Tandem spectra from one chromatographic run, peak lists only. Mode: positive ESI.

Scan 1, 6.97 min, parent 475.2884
89.0589 4
109.1009 1
133.0851 3
174.0715 2
177.1113 1
196.0843 2
218.0974 1
227.1996 72
228.2030 11
277.0943 1
472.2785 4
472.7796 4
473.2820 1
475.2870 100

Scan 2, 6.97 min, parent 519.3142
89.0596 2
133.0845 2
161.0633 1
174.0723 1
196.0838 1
227.1992 42
228.2024 7
229.2047 1
233.0696 1
453.2758 1
453.7737 1
516.3032 3
516.8068 2
519.3131 100

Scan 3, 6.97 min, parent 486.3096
89.0597 4
133.0837 3
227.1996 100
228.2027 15
229.2059 2
233.0704 3
277.0951 3
289.1598 2
333.1878 3
377.2132 3
453.2751 2
453.7741 2
461.2563 2
461.7578 1

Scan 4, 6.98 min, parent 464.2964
89.0594 4
95.0848 2
109.1001 2
133.0843 3
227.1997 100
228.2034 16
229.2058 2
289.1628 2
333.1875 5
377.2135 2

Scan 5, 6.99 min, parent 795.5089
227.1997 1
228.2030 1
795.5090 100

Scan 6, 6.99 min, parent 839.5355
227.1995 1
228.2032 1
839.5352 100

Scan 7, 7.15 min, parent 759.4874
140.0687 1
757.7734 2
759.4887 100

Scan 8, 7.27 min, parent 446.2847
147.1172 7
443.2951 15
446.2855 100

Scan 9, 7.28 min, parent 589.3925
307.2582 2
587.3553 3
587.4122 2
589.3915 100

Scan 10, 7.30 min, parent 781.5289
133.0832 1
164.9168 1
303.2328 1
778.1338 1
778.4653 1
781.5291 100

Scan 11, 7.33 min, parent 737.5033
133.0839 3
177.1126 3
303.2319 13
307.2606 5
481.2547 2
679.7371 3
694.0814 7
734.4570 3
735.5295 3
737.5021 100

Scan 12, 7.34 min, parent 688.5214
85.0995 12
133.0882 44
161.1332 14
177.1093 35
227.1987 24
303.2328 47
307.2591 26
308.2627 12
489.2710 13
648.3413 12
665.0625 23
665.3889 13
685.4501 100
686.4521 30

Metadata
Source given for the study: Marine Sediment
MS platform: impact
Study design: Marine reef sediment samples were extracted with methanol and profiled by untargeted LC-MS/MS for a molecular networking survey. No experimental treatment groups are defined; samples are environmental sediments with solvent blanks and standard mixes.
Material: marine reef sediment
Extract: 50% methanol
Method: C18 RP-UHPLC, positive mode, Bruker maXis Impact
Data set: SEED Sediment Samples Dec 2018
Tags: Marine Sediment, Reef, Soil
Repository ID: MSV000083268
